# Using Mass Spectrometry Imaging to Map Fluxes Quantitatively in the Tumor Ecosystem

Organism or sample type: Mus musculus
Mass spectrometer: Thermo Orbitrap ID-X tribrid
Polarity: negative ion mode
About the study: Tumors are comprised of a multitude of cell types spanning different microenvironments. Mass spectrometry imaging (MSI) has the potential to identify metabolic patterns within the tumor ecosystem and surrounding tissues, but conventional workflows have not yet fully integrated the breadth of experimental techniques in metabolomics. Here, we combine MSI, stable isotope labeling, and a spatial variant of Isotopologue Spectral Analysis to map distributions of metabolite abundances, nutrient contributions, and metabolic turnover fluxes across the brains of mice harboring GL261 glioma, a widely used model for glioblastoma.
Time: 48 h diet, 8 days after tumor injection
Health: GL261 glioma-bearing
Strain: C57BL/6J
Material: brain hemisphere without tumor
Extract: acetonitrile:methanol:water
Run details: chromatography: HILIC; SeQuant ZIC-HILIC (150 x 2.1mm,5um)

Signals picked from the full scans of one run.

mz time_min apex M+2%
190.036 3.85 7.6e3 -
137.036 3.85 7.4e3 -
707.677 3.85 7.1e3 -
140.986 3.85 6.5e3 -
125.899 3.85 2.8e3 -
254.010 3.85 2.1e3 -
294.994 3.85 2.1e3 -
833.723 3.85 2.0e3 -
238.128 3.85 1.5e3 -
727.037 3.85 1.4e3 -
88.040 3.88 6.1e3 -
90.028 3.88 4.1e3 -
78.743 3.88 4.0e3 -
227.202 3.88 3.6e3 -
78.706 3.88 3.4e3 -
78.743 3.88 2.8e3 -
148.040 3.88 2.8e3 -
78.781 3.88 2.7e3 -
326.961 3.88 2.4e3 -
78.706 3.88 2.3e3 -
78.780 3.88 1.9e3 -
631.796 3.88 1.9e3 -
93.046 3.88 1.5e3 -
834.058 3.88 1.4e3 -
308.956 3.88 1.3e3 -
77.970 3.91 1.1e4 -
345.023 3.91 6.6e3 -
105.018 3.91 3.7e3 -
624.788 3.91 3.4e3 -
114.934 3.91 3.3e3 -
686.141 3.91 3.2e3 -
625.038 3.91 3.1e3 -
121.041 3.91 2.9e3 -
179.056 3.91 2.4e3 -
286.971 3.91 1.7e3 -
250.951 3.91 1.7e3 -
117.056 3.91 1.7e3 -
404.938 3.91 1.3e3 -
108.020 3.95 1.1e4 -
226.991 3.95 1.0e4 -
96.970 3.95 7.2e3 -
142.998 3.95 4.8e3 -
78.958 3.95 4.3e3 -
226.989 3.95 3.9e3 -
342.567 3.95 3.9e3 -
350.109 3.95 3.6e3 -
214.022 3.95 3.2e3 -
152.023 3.95 2.5e3 -
632.048 3.95 2.5e3 -
74.025 3.95 2.0e3 -
208.934 3.98 1.6e4 -
135.895 3.98 1.1e4 -
134.893 3.98 8.5e3 -
114.020 3.98 1.6e3 -
226.992 4.01 2.1e4 -
90.028 4.01 4.7e3 -
98.967 4.01 3.4e3 -
136.862 4.01 1.5e3 -
132.868 4.04 9.9e3 -
132.900 4.04 7.3e3 -
92.025 4.04 6.3e3 -
152.994 4.04 6.1e3 -
125.899 4.04 4.5e3 -
178.072 4.04 4.2e3 -
228.988 4.04 2.2e3 -
187.003 4.04 2.0e3 -
713.681 4.04 1.7e3 -
228.989 4.07 9.2e3 -
125.899 4.07 8.6e3 -
173.056 4.07 5.9e3 -
196.065 4.07 3.6e3 -
625.040 4.07 3.4e3 -
421.077 4.07 2.4e3 -
470.190 4.07 2.0e3 -
202.108 4.07 1.8e3 -
174.012 4.07 1.4e3 -
230.103 4.10 2.4e4 -
130.086 4.10 1.5e4 -
173.495 4.10 8.5e3 -
98.967 4.10 8.5e3 -
134.865 4.10 5.3e3 -
92.928 4.10 4.8e3 -
621.797 4.10 3.2e3 -
158.119 4.10 3.0e3 -
242.044 4.10 2.2e3 -
557.136 4.10 2.0e3 -
135.045 4.10 1.9e3 -
514.139 4.10 1.7e3 -
267.065 4.13 1.7e4 16
92.025 4.13 1.0e4 -
157.123 4.13 8.3e3 -
197.807 4.13 7.6e3 -
289.056 4.13 6.5e3 -
625.288 4.13 3.5e3 -
506.166 4.13 3.3e3 -
267.059 4.13 3.0e3 -
199.170 4.13 2.8e3 -
127.897 4.13 2.6e3 -
482.254 4.13 2.4e3 -
177.040 4.13 2.4e3 -
121.051 4.13 1.8e3 -
173.057 4.16 1.7e4 -
136.890 4.16 1.5e4 -
325.032 4.16 1.0e4 -
187.098 4.16 9.6e3 -
125.900 4.16 8.9e3 -
449.025 4.16 4.3e3 -
167.837 4.16 3.9e3 -
174.957 4.16 3.7e3 -
593.113 4.16 3.6e3 -
330.069 4.16 3.6e3 -
253.218 4.16 3.1e3 -
245.007 4.16 3.0e3 -
288.909 4.16 3.0e3 -
189.004 4.16 2.9e3 -
536.155 4.16 2.9e3 -
133.051 4.16 2.9e3 -
327.029 4.16 2.7e3 -
632.173 4.16 1.8e3 -
621.293 4.16 1.8e3 -
311.912 4.16 1.4e3 -
145.050 4.16 1.3e3 -
153.868 4.16 1.3e3 -
210.932 4.19 1.8e4 -
142.998 4.19 1.8e4 -
132.868 4.19 1.7e4 -
132.900 4.19 1.3e4 -
98.967 4.19 1.1e4 -
195.811 4.19 1.0e4 -
134.865 4.19 9.1e3 -
87.009 4.19 7.8e3 -
246.057 4.19 7.3e3 -
134.866 4.19 6.8e3 -
312.908 4.19 6.0e3 33
286.912 4.19 5.9e3 -
255.229 4.19 5.7e3 -
149.044 4.19 5.4e3 -
614.285 4.19 5.4e3 -
397.080 4.19 5.0e3 -
239.004 4.19 4.6e3 -
136.863 4.19 4.4e3 -
399.077 4.19 4.4e3 -
132.030 4.19 4.2e3 -
819.386 4.19 4.2e3 -
209.934 4.19 3.8e3 -
169.834 4.19 3.3e3 -
123.901 4.19 2.9e3 -
288.778 4.19 2.8e3 -
527.003 4.19 2.4e3 -
74.991 4.19 2.3e3 -
130.957 4.19 2.3e3 -
598.150 4.19 2.2e3 -
820.048 4.19 2.2e3 -
448.028 4.19 2.2e3 -
341.072 4.19 2.2e3 -
330.919 4.19 2.1e3 -
478.162 4.19 2.0e3 -
403.111 4.19 1.8e3 -
211.931 4.19 1.8e3 -
334.991 4.19 1.5e3 -
364.889 4.19 1.3e3 -
171.832 4.19 1.3e3 -
75.009 4.22 8.3e3 -
614.537 4.22 6.8e3 -
94.925 4.22 6.1e3 -
196.065 4.22 4.8e3 -
316.981 4.22 4.5e3 -
177.040 4.22 3.0e3 -
87.003 4.22 2.8e3 -
93.009 4.22 2.4e3 -
828.730 4.22 2.2e3 -
248.054 4.22 2.0e3 -
199.805 4.25 1.6e4 -
190.036 4.25 1.1e4 -
179.056 4.25 7.2e3 -
102.020 4.25 6.5e3 -
119.034 4.25 5.2e3 -
124.988 4.25 3.1e3 -
264.088 4.25 2.7e3 -
228.088 4.25 2.6e3 -
259.130 4.25 1.6e3 -
394.958 4.25 1.4e3 -
154.947 4.28 2.5e4 -
123.902 4.28 2.3e4 -
187.061 4.28 1.3e4 -
327.057 4.28 1.0e4 -
121.029 4.28 4.6e3 -
621.544 4.28 3.0e3 -
237.025 4.28 3.0e3 -
74.025 4.28 2.9e3 -
441.090 4.28 2.5e3 -
193.072 4.28 2.2e3 -
308.995 4.28 1.5e3 -
120.038 4.28 1.5e3 -
143.071 4.32 2.9e3 -
111.007 4.32 2.9e3 -
112.988 4.35 1.5e4 -
71.014 4.35 1.3e4 -
190.036 4.35 1.3e4 -
181.029 4.35 9.1e3 -
102.020 4.35 8.0e3 -
83.014 4.35 5.5e3 -
155.002 4.35 5.3e3 -
121.041 4.35 2.9e3 -
212.023 4.35 2.4e3 -
354.960 4.35 2.0e3 -
88.004 4.35 1.7e3 -
290.945 4.35 1.5e3 -
722.353 4.35 1.4e3 -
364.051 4.35 1.4e3 -
163.061 4.38 2.6e4 -
85.030 4.38 1.6e4 -
209.030 4.38 1.3e4 -
148.043 4.38 8.8e3 -
157.123 4.38 8.1e3 -
88.040 4.38 6.5e3 -
102.056 4.38 4.1e3 -
258.921 4.38 3.5e3 -
116.934 4.38 2.9e3 -
546.936 4.38 2.3e3 -
308.955 4.38 2.2e3 -
136.040 4.38 2.1e3 -
73.029 4.38 1.8e3 -
94.030 4.38 1.7e3 -
205.083 4.38 1.5e3 -
75.962 4.41 1.8e4 -
236.005 4.41 1.3e4 -
272.883 4.41 1.2e4 -
130.931 4.41 7.9e3 -
195.906 4.41 7.4e3 -
383.047 4.41 7.2e3 -
78.967 4.41 7.0e3 -
173.957 4.41 5.3e3 -
130.023 4.41 5.2e3 -
371.083 4.41 5.0e3 -
401.057 4.41 4.8e3 -
365.036 4.41 4.3e3 -
170.997 4.41 4.2e3 -
253.032 4.41 4.0e3 -
347.026 4.41 3.6e3 -
169.098 4.41 3.4e3 -
273.883 4.41 3.4e3 -
168.050 4.41 3.1e3 -
101.061 4.41 3.0e3 -
211.039 4.41 2.5e3 -
162.982 4.41 2.3e3 -
234.923 4.41 2.1e3 -
305.081 4.41 1.9e3 -
450.949 4.41 1.8e3 -
209.067 4.41 1.8e3 -
188.986 4.41 1.4e3 -
384.097 4.41 1.3e3 -
274.881 4.41 1.3e3 -
194.940 4.44 7.0e3 -
155.947 4.44 6.9e3 -
283.030 4.44 4.1e3 -
361.007 4.44 4.0e3 -
255.229 4.44 3.5e3 -
87.003 4.44 3.1e3 -
390.981 4.44 2.6e3 -
350.861 4.44 2.5e3 -
546.938 4.44 2.2e3 -
93.973 4.44 1.8e3 -
100.040 4.44 1.8e3 -
148.033 4.44 1.7e3 -
118.927 4.44 1.6e3 -
223.028 4.44 1.3e3 -
254.012 4.48 1.1e4 -
165.040 4.48 4.5e3 -
149.047 4.48 2.8e3 -
175.072 4.48 1.3e3 -
708.351 4.51 3.9e3 -
322.009 4.51 3.5e3 -
251.068 4.51 2.9e3 -
175.061 4.51 2.1e3 -
126.905 4.54 2.1e4 -
203.081 4.54 1.2e4 -
276.932 4.54 8.3e3 -
604.035 4.54 8.1e3 -
92.022 4.54 6.0e3 -
222.098 4.54 5.8e3 -
805.716 4.54 5.4e3 -
96.985 4.54 5.1e3 -
100.986 4.54 4.7e3 -
98.025 4.54 4.3e3 -
169.098 4.54 4.0e3 -
111.020 4.54 3.2e3 -
80.965 4.54 2.8e3 -
207.051 4.54 2.8e3 -
275.935 4.54 2.3e3 -
611.041 4.54 2.1e3 -
614.538 4.54 1.7e3 -
94.990 4.54 1.7e3 -
143.916 4.54 1.6e3 -
94.979 4.57 1.6e4 -
252.066 4.57 8.9e3 -
88.040 4.57 8.0e3 -
603.785 4.57 7.1e3 -
74.025 4.57 2.8e3 -
328.964 4.57 2.7e3 -
91.030 4.57 2.5e3 -
610.793 4.57 2.2e3 -
142.051 4.57 2.1e3 -
115.076 4.57 1.9e3 -
93.035 4.57 1.7e3 -
110.036 4.57 1.6e3 -
129.018 4.60 8.6e3 -
603.780 4.60 3.6e3 -
203.078 4.60 1.6e3 -
632.174 4.60 1.6e3 -
416.873 4.60 1.4e3 -
287.052 4.64 1.6e4 -
130.931 4.64 7.4e3 -
111.020 4.64 5.9e3 -
242.075 4.64 5.2e3 -
152.996 4.64 4.2e3 -
604.537 4.64 3.2e3 -
189.077 4.64 3.1e3 -
168.050 4.64 3.1e3 -
148.040 4.64 3.1e3 -
171.139 4.64 2.9e3 -
87.003 4.64 2.8e3 -
185.082 4.64 1.9e3 -
476.840 4.64 1.7e3 -
614.289 4.64 1.5e3 -
225.065 4.67 7.1e3 -
116.050 4.67 6.0e3 -
98.025 4.67 5.4e3 -
396.865 4.67 4.7e3 -
264.060 4.67 4.6e3 -
110.036 4.67 3.9e3 -
115.040 4.67 3.1e3 -
377.048 4.67 2.5e3 -
142.066 4.67 2.3e3 -
805.377 4.67 2.3e3 -
283.068 4.67 2.3e3 -
185.013 4.67 2.1e3 -
129.092 4.67 1.8e3 -
89.941 4.67 1.7e3 -
288.084 4.67 1.6e3 -
221.155 4.67 1.6e3 -
380.022 4.67 1.5e3 -
217.035 4.67 1.5e3 -
414.170 4.67 1.4e3 -
103.004 4.67 1.3e3 -
243.062 4.70 2.0e4 3
173.957 4.70 7.4e3 -
155.947 4.70 7.2e3 -
174.957 4.70 6.3e3 -
78.967 4.70 5.9e3 -
94.983 4.70 5.8e3 -
105.936 4.70 5.0e3 -
93.019 4.70 4.6e3 -
117.929 4.70 4.4e3 -
99.020 4.70 3.7e3 -
205.072 4.70 3.0e3 -
153.031 4.70 2.7e3 -
116.035 4.70 2.6e3 -
101.061 4.70 2.6e3 -
109.041 4.70 2.1e3 -
165.040 4.73 1.3e4 -
104.043 4.73 1.2e4 -
327.057 4.73 1.2e4 -
316.981 4.73 1.0e4 -
308.995 4.73 9.6e3 -
157.123 4.73 8.5e3 -
163.025 4.73 7.1e3 -
239.004 4.73 6.8e3 -
75.009 4.73 6.5e3 -
100.986 4.73 6.0e3 -
334.992 4.73 4.8e3 -
121.041 4.73 3.1e3 -
386.972 4.73 3.0e3 -
315.984 4.73 2.8e3 -
394.958 4.73 2.6e3 -
234.923 4.73 2.1e3 -
97.041 4.73 1.8e3 -
284.974 4.73 1.4e3 -
216.088 4.77 1.5e4 -
132.868 4.77 2.5e3 -
133.014 4.77 2.4e3 -
708.684 4.77 2.3e3 -
181.072 4.77 2.3e3 -
131.035 4.77 1.8e3 -
290.894 4.77 1.3e3 -
96.977 4.80 2.3e4 -
165.040 4.80 2.0e4 -
336.898 4.80 1.5e4 15
167.020 4.80 8.6e3 -
455.098 4.80 2.9e3 -
80.975 4.80 2.7e3 -
192.911 4.80 2.5e3 -
190.051 4.80 2.5e3 -
237.950 4.80 2.1e3 -
283.078 4.80 1.4e3 -
155.947 4.83 9.6e3 -
130.931 4.83 8.8e3 -
474.843 4.83 7.2e3 -
92.022 4.83 5.6e3 -
105.936 4.83 5.6e3 -
